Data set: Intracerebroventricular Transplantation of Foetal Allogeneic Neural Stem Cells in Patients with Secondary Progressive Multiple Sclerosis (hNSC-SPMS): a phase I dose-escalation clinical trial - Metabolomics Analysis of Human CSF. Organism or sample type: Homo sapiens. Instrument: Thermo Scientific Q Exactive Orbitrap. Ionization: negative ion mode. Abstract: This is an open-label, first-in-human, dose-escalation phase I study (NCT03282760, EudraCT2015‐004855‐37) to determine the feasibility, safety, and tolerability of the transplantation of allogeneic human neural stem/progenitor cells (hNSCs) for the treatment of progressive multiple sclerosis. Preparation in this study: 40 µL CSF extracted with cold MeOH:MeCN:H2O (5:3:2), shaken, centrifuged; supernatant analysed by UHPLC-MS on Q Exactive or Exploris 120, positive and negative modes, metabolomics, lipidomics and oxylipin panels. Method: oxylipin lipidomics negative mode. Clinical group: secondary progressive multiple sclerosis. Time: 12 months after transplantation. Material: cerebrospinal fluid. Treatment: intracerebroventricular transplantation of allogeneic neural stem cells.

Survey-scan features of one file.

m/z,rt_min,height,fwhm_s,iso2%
168.999,2.66,1.2e5,2,-
411.239,2.66,5.9e4,3,-
151.987,2.66,5.4e4,3,-
277.016,2.66,4.5e4,2,-
343.962,2.66,3.9e4,2,-
385.962,2.66,3.8e4,3,-
152.985,2.66,3.7e4,2,-
152.967,2.66,3.7e4,2,-
288.044,2.66,3.2e4,2,-
485.978,2.66,3.0e4,3,-
371.190,2.66,2.9e4,2,-
289.041,2.66,2.7e4,2,-
213.025,2.66,2.5e4,3,-
148.949,2.66,2.2e4,87,-
297.147,2.66,9.3e4,3,-
223.376,2.68,2.5e4,7,-
285.171,2.68,2.3e4,26,-
118.926,2.69,5.8e4,2,-
206.972,2.69,3.2e4,71,-
313.120,2.69,2.1e4,4,-
355.177,2.70,2.4e4,3,-
208.061,2.70,2.0e4,10,-
118.926,2.72,6.2e4,7,-
256.236,2.72,2.1e4,67,-
339.182,2.73,3.4e4,3,-
339.920,2.74,3.4e4,66,-
303.182,2.75,2.7e4,3,-
239.949,2.75,2.4e4,66,-
369.174,2.75,2.2e4,3,-
249.978,2.76,2.1e5,70,-
239.903,2.76,3.4e4,69,-
269.082,2.76,2.1e4,4,-
215.129,2.76,1.3e5,9,-
431.229,2.76,1.2e5,7,-
353.118,2.77,5.4e4,5,-
245.083,2.77,3.9e4,2,-
205.988,2.77,2.1e4,56,-
127.039,2.79,2.6e4,13,-
264.158,2.80,4.0e4,3,-
180.923,2.80,2.4e4,79,-
190.011,2.80,2.2e4,47,-
310.164,2.81,1.2e5,3,-
300.135,2.81,3.5e4,3,-
225.149,2.81,2.9e4,4,-
179.071,2.81,2.6e4,130,-
237.044,2.82,3.2e4,4,-
181.897,2.82,2.3e4,61,-
183.897,2.82,2.1e4,51,-
303.989,2.83,1.5e5,72,-
226.987,2.83,7.8e4,5,-
118.926,2.83,6.2e4,3,-
166.050,2.83,2.2e4,20,-
183.912,2.83,2.1e4,49,-
300.026,2.85,1.7e5,3,-
225.007,2.85,1.3e5,3,-
301.023,2.85,1.2e5,3,-
353.014,2.85,5.0e4,3,-
367.014,2.85,5.0e4,2,-
345.032,2.85,4.9e4,3,-
355.011,2.86,2.3e4,2,-
116.920,2.89,4.8e4,84,-
130.983,2.89,4.0e4,144,-
251.096,2.90,3.1e4,7,-
369.174,2.91,3.7e4,3,-
223.376,2.91,2.3e4,6,-
127.039,2.92,2.2e4,7,-
209.082,2.95,2.2e4,2,-
255.103,2.97,7.8e4,2,-
304.040,2.98,3.9e4,5,-
289.070,2.99,8.5e4,6,-
159.893,2.99,6.7e4,148,-
273.171,2.99,5.9e4,13,-
177.091,2.99,3.1e4,7,-
279.041,3.00,2.1e4,5,-
377.004,3.02,2.4e4,3,-
304.965,3.02,2.4e4,2,-
347.011,3.03,5.3e4,2,-
158.892,3.03,4.0e4,148,-
302.005,3.04,8.9e4,3,-
303.003,3.04,6.1e4,3,-
336.983,3.04,2.1e4,2,-
282.995,3.04,5.4e4,3,-
281.137,3.04,4.2e4,7,-
160.892,3.06,6.9e4,149,-
353.161,3.06,5.3e4,3,-
299.187,3.06,3.4e4,7,-
118.926,3.07,5.6e4,8,-
211.134,3.07,2.8e4,11,-
317.197,3.08,5.4e4,2,-
375.025,3.08,2.0e5,4,16
357.014,3.08,1.0e5,4,22
229.144,3.10,1.4e5,6,-
315.058,3.11,2.3e5,2,-
403.946,3.11,1.0e5,2,42
351.035,3.11,9.3e4,3,55
291.016,3.11,8.5e4,2,-
413.975,3.11,5.2e4,3,-
300.044,3.11,4.7e4,3,-
295.155,3.11,3.8e4,3,-
316.057,3.11,3.8e4,3,-
385.021,3.11,3.6e4,2,-
317.055,3.11,3.5e4,3,-
511.291,3.11,3.0e4,2,-
365.035,3.11,2.7e4,2,-
359.022,3.11,2.6e4,2,-
173.118,3.12,9.5e4,31,-
439.153,3.12,3.7e4,10,32
239.092,3.12,3.0e4,2,-
329.085,3.13,3.8e4,2,-
249.113,3.14,5.9e4,6,-
221.118,3.16,1.2e5,7,-
289.106,3.16,3.7e4,7,-
218.119,3.16,2.5e4,3,-
175.959,3.18,3.2e4,125,-
223.134,3.20,2.4e5,2,-
118.926,3.21,5.4e4,7,-
473.239,3.21,4.0e4,2,-
427.234,3.21,2.9e4,2,-
315.181,3.21,1.2e5,3,-
215.165,3.21,6.6e4,10,-
337.164,3.21,2.3e4,3,-
209.154,3.23,1.7e5,3,-
253.145,3.23,8.1e4,4,-
321.132,3.23,2.5e4,3,-
573.292,3.23,2.4e4,3,-
271.192,3.25,2.6e4,9,-
361.133,3.25,2.5e4,2,-
427.033,3.26,3.9e4,4,-
193.086,3.27,1.2e5,3,-
127.039,3.27,2.6e4,11,-
300.026,3.27,6.6e4,5,-
301.024,3.27,5.5e4,6,-
255.055,3.27,4.8e4,3,-
283.086,3.27,2.1e4,2,-
403.946,3.28,1.7e5,3,43
370.977,3.28,7.1e4,2,-
359.022,3.28,6.0e4,3,-
684.036,3.28,5.3e4,2,-
280.988,3.28,3.4e4,4,-
316.075,3.28,3.0e4,113,-
241.217,3.28,2.5e4,13,-
285.943,3.28,2.2e4,70,-
300.043,3.28,2.7e5,2,-
385.024,3.28,2.6e5,3,18
320.033,3.28,2.4e5,2,-
316.057,3.28,2.3e5,2,-
357.015,3.28,1.4e5,2,-
686.012,3.28,1.2e5,2,31
301.006,3.28,1.2e5,3,-
154.946,3.28,1.1e5,2,-
413.975,3.28,1.1e5,3,-
434.991,3.28,9.7e4,2,24
301.041,3.28,8.9e4,2,-
418.962,3.28,8.9e4,2,-
421.084,3.28,8.4e4,2,-
371.975,3.28,8.1e4,2,-
321.030,3.28,7.5e4,3,-
292.015,3.28,7.3e4,2,-
561.976,3.28,6.7e4,2,-
245.996,3.28,6.0e4,2,-
400.989,3.28,5.8e4,2,-
420.958,3.28,5.6e4,3,-
293.013,3.28,5.5e4,2,-
282.995,3.28,5.3e4,2,-
372.973,3.28,5.2e4,2,-
507.031,3.28,4.8e4,1,-
521.083,3.28,4.7e4,21,-
405.089,3.28,4.6e4,2,-
559.996,3.28,4.5e4,2,-
407.006,3.28,4.5e4,2,-
358.014,3.28,4.0e4,2,-
399.010,3.28,3.9e4,2,-
446.995,3.28,3.7e4,2,-
377.004,3.28,3.7e4,2,-
215.004,3.28,3.6e4,3,-
393.054,3.28,3.6e4,2,-
405.053,3.28,3.3e4,2,-
408.933,3.28,3.2e4,2,-
368.977,3.28,3.2e4,3,-
359.003,3.28,2.9e4,2,-
438.965,3.28,2.8e4,2,-
405.027,3.28,2.6e4,2,-
343.052,3.28,2.6e4,2,-
355.029,3.28,2.6e4,2,-
141.055,3.28,2.5e4,6,-
468.977,3.28,2.4e4,2,-
397.980,3.28,2.1e4,1,-
345.032,3.28,2.1e4,3,-
435.100,3.28,2.0e4,1,-
287.045,3.29,1.7e5,2,-
375.024,3.29,1.6e5,2,13
272.993,3.29,1.2e5,2,-
419.960,3.29,1.1e5,2,-
227.986,3.29,1.0e5,2,-
527.021,3.29,9.5e4,2,-
208.975,3.29,8.8e4,2,-
454.982,3.29,8.4e4,2,-
461.960,3.29,6.3e4,2,-
228.983,3.29,5.8e4,2,-
118.926,3.29,5.8e4,6,-
453.012,3.29,5.1e4,2,-
246.994,3.29,5.1e4,2,-
385.012,3.29,4.8e4,2,-
364.931,3.29,4.8e4,2,-
431.031,3.29,4.6e4,2,-
397.003,3.29,4.3e4,2,-
486.950,3.29,3.8e4,2,-
487.948,3.29,3.8e4,2,-
416.962,3.29,3.7e4,2,-
383.033,3.29,3.5e4,2,-
409.932,3.29,3.3e4,2,-
463.957,3.29,3.2e4,3,-
210.955,3.29,3.0e4,2,-
415.014,3.29,3.0e4,2,-
259.119,3.29,2.2e4,8,-
227.165,3.30,1.1e5,8,-
359.085,3.30,4.2e4,3,-
671.100,3.30,2.1e4,15,-
243.124,3.31,2.1e4,5,-
204.940,3.31,2.3e4,51,-
177.091,3.33,3.3e4,4,-
285.207,3.35,2.7e4,12,-
101.932,3.37,4.3e4,73,-
329.233,3.38,2.1e5,3,-
656.160,3.38,1.5e5,160,-
373.953,3.39,1.8e5,8,-
657.158,3.39,1.3e5,98,-
225.378,3.39,2.4e5,2,-
464.113,3.39,2.2e5,126,-
375.024,3.40,1.8e5,3,-
535.037,3.40,1.7e5,4,-
381.966,3.40,1.5e5,4,-
222.317,3.40,1.2e5,3,-
118.961,3.40,9.9e4,3,-
411.239,3.40,2.3e5,3,-
192.980,3.40,1.8e5,3,-
357.014,3.40,1.6e5,3,-
730.179,3.40,8.2e4,5,-
242.038,3.41,3.1e5,3,-
243.035,3.41,2.7e5,3,-
277.034,3.41,2.4e5,3,-
221.048,3.41,2.1e5,2,-
203.060,3.41,1.5e5,31,-
158.978,3.41,1.4e5,106,-
284.085,3.41,1.1e5,3,-
150.987,3.41,1.1e5,3,-
729.179,3.41,1.1e5,38,-
351.034,3.41,2.3e5,2,-
225.757,3.41,1.6e5,3,-
530.043,3.41,1.5e5,3,-
505.980,3.41,1.1e5,7,-
355.029,3.42,2.6e5,6,-
485.000,3.42,2.5e5,5,-
582.141,3.42,1.6e5,142,-
201.038,3.42,1.0e5,6,-
463.234,3.43,1.9e5,6,-
309.032,3.43,7.9e4,2,-
169.097,3.43,6.2e4,3,-
155.081,3.43,5.8e4,33,-
409.970,3.43,1.1e5,1,-
126.055,3.43,9.4e4,30,-
583.138,3.43,9.0e4,35,-
779.365,3.43,8.5e4,2,-
192.928,3.43,7.2e4,20,-
135.044,3.43,7.0e4,26,-
223.676,3.44,2.3e5,3,-
118.925,3.44,1.0e5,6,-
157.086,3.44,1.0e5,30,-
120.055,3.44,1.0e5,37,-
232.997,3.44,6.9e4,5,-
307.047,3.44,5.6e4,3,-
146.922,3.44,1.0e5,4,-
593.123,3.44,1.0e5,129,-
353.013,3.44,9.3e4,3,-
157.097,3.44,6.0e4,3,-
433.964,3.44,5.8e4,5,-
356.030,3.44,4.5e4,4,-
181.098,3.44,4.3e4,6,-
571.111,3.45,8.8e4,4,-
146.982,3.45,8.8e4,37,-
465.110,3.45,8.0e4,35,-
327.034,3.45,6.7e4,2,-
321.982,3.45,5.7e4,3,-
308.034,3.45,5.7e4,3,-
482.002,3.45,5.5e4,1,-
102.955,3.45,5.5e4,8,-
168.066,3.45,4.5e4,3,-
143.070,3.45,1.1e5,25,-
161.893,3.45,6.7e4,17,-
430.006,3.45,6.4e4,2,-
303.030,3.45,4.0e4,2,-
658.158,3.45,4.0e4,35,-
127.039,3.45,3.5e4,5,-
134.046,3.45,3.4e4,32,-
382.003,3.46,7.9e4,4,-
363.925,3.46,5.6e4,3,-
130.982,3.46,4.9e4,2,-
161.012,3.46,4.0e4,4,-
153.102,3.46,3.9e4,21,-
148.979,3.46,3.5e4,6,-
398.034,3.46,3.4e4,5,-
144.922,3.46,3.1e4,14,-
451.969,3.46,2.9e4,3,-
154.995,3.46,2.9e4,5,-
197.093,3.46,2.6e4,24,-
125.060,3.46,2.5e4,6,-
209.128,3.46,2.4e4,2,-
239.442,3.46,1.7e5,2,-
132.867,3.46,6.2e4,11,-
302.985,3.46,5.5e4,2,-
355.987,3.46,5.4e4,4,-
162.019,3.46,4.5e4,30,-
216.853,3.46,3.8e4,16,-
744.140,3.46,3.4e4,2,-
243.160,3.47,2.5e5,4,-
498.093,3.47,7.7e4,25,-
217.112,3.47,3.9e4,6,-
102.932,3.47,3.0e4,4,-
494.110,3.48,9.2e4,2,-
222.936,3.48,7.5e4,4,-
101.932,3.48,5.4e4,34,-
573.109,3.48,4.3e4,3,-
112.998,3.48,3.3e4,3,-
191.946,3.48,3.1e4,4,-
245.947,3.48,3.0e4,17,-
190.928,3.48,2.9e4,15,-
164.956,3.48,2.8e4,18,-
194.048,3.48,2.3e4,13,-
179.081,3.48,2.3e4,3,-
147.029,3.48,2.3e4,6,-
346.054,3.48,1.0e5,3,-
131.070,3.48,6.3e4,52,-
199.940,3.48,5.6e4,20,-
144.044,3.48,4.4e4,18,-
132.922,3.48,3.9e4,4,-
261.942,3.48,3.7e4,8,-
138.055,3.48,3.6e4,56,-
157.050,3.48,3.6e4,5,-
137.023,3.48,2.9e4,3,-
225.149,3.48,2.5e4,6,-
315.083,3.48,2.3e4,2,-
219.985,3.48,2.2e4,2,-
581.141,3.49,2.3e5,201,-
162.893,3.49,1.1e5,176,-
137.071,3.49,6.7e4,58,-
551.148,3.49,5.0e4,31,-
166.923,3.49,3.8e4,9,-
151.087,3.49,3.0e4,9,-
267.072,3.49,2.8e4,22,-
359.084,3.49,2.7e4,3,-
156.066,3.49,2.6e4,3,-
147.957,3.49,2.6e4,14,-
203.004,3.49,2.3e4,5,-
146.922,3.49,7.7e4,19,-
180.972,3.49,7.5e4,16,-
573.328,3.49,3.3e4,2,-
169.086,3.49,3.1e4,3,-
584.139,3.49,2.9e4,32,-
158.892,3.50,5.2e4,19,-
215.053,3.50,4.4e4,10,-
572.112,3.50,3.3e4,19,-
285.126,3.50,3.0e4,4,-
357.192,3.50,2.7e4,2,-
135.055,3.50,2.4e4,25,-
187.941,3.50,2.3e4,14,-
123.055,3.50,7.4e4,26,-
223.119,3.50,3.6e4,11,-
163.087,3.50,2.7e4,33,-
357.924,3.50,2.5e4,9,-
285.942,3.50,2.3e4,14,-
589.332,3.50,2.1e4,1,-
158.081,3.50,2.1e4,32,-
187.133,3.51,1.1e5,8,-
270.207,3.51,7.3e4,2,-
195.113,3.51,2.7e4,18,-
255.122,3.51,2.6e4,4,-
639.128,3.51,2.4e4,14,-
227.128,3.52,5.0e4,7,-
146.938,3.52,3.8e4,17,-
239.903,3.52,3.0e4,5,-
207.113,3.52,2.1e4,5,-
319.034,3.52,2.1e4,16,-
199.097,3.53,3.4e4,28,-
340.984,3.53,2.3e4,3,-
142.050,3.53,2.1e4,7,-
102.931,3.53,2.0e4,8,-
127.039,3.53,3.1e4,3,-
145.930,3.53,3.0e4,11,-
267.929,3.53,2.6e4,14,-
194.923,3.53,2.5e4,18,-
114.018,3.53,2.1e4,24,-
182.988,3.53,2.1e4,17,-
255.135,3.53,2.1e4,30,-
283.192,3.54,5.0e4,7,-
136.893,3.54,3.6e4,18,-
204.940,3.54,3.2e4,23,-
261.135,3.54,2.1e4,2,-
255.160,3.54,4.8e4,4,-
355.945,3.54,2.3e4,14,-
227.092,3.54,2.2e4,29,-
